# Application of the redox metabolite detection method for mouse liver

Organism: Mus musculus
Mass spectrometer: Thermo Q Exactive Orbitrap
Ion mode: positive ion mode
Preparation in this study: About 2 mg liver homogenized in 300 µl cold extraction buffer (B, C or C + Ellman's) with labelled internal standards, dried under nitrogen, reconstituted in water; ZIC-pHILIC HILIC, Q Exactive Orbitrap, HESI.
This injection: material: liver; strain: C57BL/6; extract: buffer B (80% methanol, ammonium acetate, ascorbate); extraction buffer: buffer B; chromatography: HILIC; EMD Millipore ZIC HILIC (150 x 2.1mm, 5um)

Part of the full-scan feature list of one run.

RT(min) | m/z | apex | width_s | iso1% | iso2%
3.70 | 144.982 | 6.2e5 | 343 | - | -
3.70 | 146.980 | 2.9e5 | 346 | - | -
3.80 | 113.071 | 1.4e6 | 15 | 6 | 2
3.80 | 130.159 | 1.4e6 | 103 | - | -
3.82 | 545.461 | 2.9e5 | 208 | - | -
3.85 | 232.154 | 8.8e6 | 20 | 11 | 1
3.85 | 74.096 | 7.0e6 | 51 | - | -
3.85 | 904.831 | 2.0e5 | 154 | - | -
3.90 | 150.113 | 3.4e5 | 17 | - | -
3.98 | 311.164 | 3.3e5 | 352 | - | -
4.03 | 876.800 | 2.1e5 | 142 | - | -
4.10 | 276.180 | 2.5e5 | 23 | - | -
4.13 | 268.104 | 3.1e6 | 21 | 11 | 1
4.15 | 180.087 | 3.7e5 | 35 | - | -
4.20 | 217.118 | 2.2e5 | 24 | - | -
4.30 | 220.118 | 1.1e6 | 21 | - | -
4.33 | 157.170 | 2.4e5 | 53 | - | -
4.35 | 407.269 | 2.7e5 | 342 | - | -
4.35 | 902.816 | 2.5e5 | 160 | - | -
4.48 | 143.082 | 2.0e5 | 18 | - | -
4.50 | 136.062 | 7.8e5 | 20 | 7 | -
4.63 | 217.082 | 3.1e5 | 21 | - | -
4.68 | 74.096 | 6.0e6 | 51 | - | -
4.68 | 166.086 | 2.3e6 | 8 | - | -
4.68 | 416.110 | 2.2e5 | 26 | 22 | 30
4.71 | 120.081 | 1.6e6 | 8 | - | -
4.73 | 114.066 | 9.9e5 | 18 | 5 | -
4.76 | 218.139 | 5.2e6 | 21 | 11 | 1
4.83 | 141.066 | 8.4e5 | 21 | 7 | -
4.86 | 166.086 | 5.0e6 | 18 | 10 | -
4.86 | 120.081 | 3.0e6 | 9 | - | -
4.88 | 129.105 | 5.3e5 | 20 | - | -
4.88 | 413.137 | 3.4e5 | 21 | 22 | -
4.93 | 176.113 | 1.1e6 | 20 | - | -
4.93 | 121.084 | 2.7e5 | 20 | - | -
4.96 | 158.118 | 3.9e6 | 14 | 9 | -
4.96 | 201.087 | 2.2e5 | 33 | - | -
4.98 | 137.046 | 1.4e6 | 6 | - | -
5.01 | 130.159 | 1.2e6 | 15 | - | -
5.08 | 276.180 | 4.1e5 | 21 | 14 | -
5.18 | 182.104 | 5.8e5 | 20 | - | -
5.18 | 807.572 | 2.0e5 | 6 | - | -
5.23 | 137.046 | 9.7e6 | 21 | 6 | -
5.31 | 130.159 | 1.3e6 | 21 | - | -
5.31 | 159.028 | 1.2e6 | 23 | 5 | -
5.48 | 74.097 | 4.3e6 | 11 | - | -
5.53 | 139.119 | 5.2e5 | 11 | - | -
5.53 | 262.165 | 3.9e5 | 21 | 13 | -
5.56 | 144.102 | 9.5e6 | 18 | 8 | -
5.56 | 132.102 | 2.9e6 | 20 | 6 | -
5.56 | 130.159 | 1.3e6 | 53 | - | -
5.56 | 86.096 | 8.4e5 | 20 | 5 | -
5.56 | 124.087 | 2.5e5 | 45 | - | -
5.71 | 198.087 | 1.9e6 | 18 | 9 | -
5.71 | 219.097 | 3.5e5 | 15 | 12 | -
5.74 | 114.091 | 6.7e5 | 8 | - | -
5.74 | 138.049 | 3.8e5 | 8 | - | -
5.79 | 162.076 | 1.1e6 | 18 | 7 | -
5.79 | 410.105 | 2.2e5 | 20 | - | -
5.81 | 141.066 | 6.0e5 | 18 | - | -
5.84 | 137.046 | 1.2e7 | 9 | - | -
5.89 | 204.123 | 5.6e7 | 19 | 10 | 1
5.89 | 85.028 | 2.2e5 | 7 | - | -
5.91 | 118.081 | 5.5e5 | 9 | - | -
5.91 | 138.043 | 2.1e5 | 19 | - | -
5.94 | 137.046 | 1.5e7 | 12 | 6 | -
5.94 | 291.070 | 5.4e6 | 22 | 10 | 2
5.94 | 269.088 | 4.3e6 | 21 | 11 | 4
5.94 | 307.043 | 1.5e6 | 22 | 11 | 7
5.94 | 314.146 | 6.3e5 | 19 | - | -
5.94 | 559.150 | 3.1e5 | 16 | - | -
5.94 | 118.051 | 2.7e5 | 12 | - | -
5.94 | 130.086 | 1.9e5 | 28 | - | -
5.96 | 132.102 | 1.6e6 | 12 | - | -
5.96 | 114.091 | 7.5e5 | 92 | - | -
5.96 | 204.133 | 3.3e5 | 21 | 18 | -
5.96 | 313.052 | 2.3e5 | 19 | - | -
6.01 | 150.058 | 1.2e6 | 7 | - | -
6.01 | 118.080 | 2.8e5 | 19 | - | -
6.03 | 118.090 | 1.3e6 | 16 | - | -
6.03 | 119.092 | 2.3e5 | 21 | - | -
6.06 | 118.082 | 1.4e6 | 16 | 9 | 4
6.06 | 119.083 | 7.3e5 | 19 | 8 | -
6.06 | 140.068 | 2.0e5 | 16 | - | -
6.08 | 235.165 | 1.0e6 | 13 | 11 | -
6.11 | 118.086 | 2.0e8 | 19 | 6 | -
6.11 | 150.058 | 1.3e6 | 13 | 8 | 5
6.11 | 257.147 | 4.8e5 | 12 | 15 | -
6.11 | 133.032 | 3.0e5 | 19 | - | -
6.11 | 190.090 | 2.5e5 | 19 | - | -
6.13 | 130.050 | 1.4e6 | 19 | - | -
6.13 | 172.060 | 5.6e5 | 21 | 12 | -
6.16 | 74.096 | 5.1e6 | 25 | - | -
6.16 | 118.121 | 3.6e5 | 9 | - | -
6.18 | 189.087 | 3.1e6 | 19 | - | -
6.18 | 188.071 | 1.2e6 | 21 | 12 | -
6.18 | 205.097 | 1.2e6 | 22 | 11 | -
6.18 | 211.069 | 6.3e5 | 16 | - | -
6.18 | 156.072 | 5.5e5 | 19 | - | -
6.21 | 234.145 | 2.0e5 | 18 | - | -
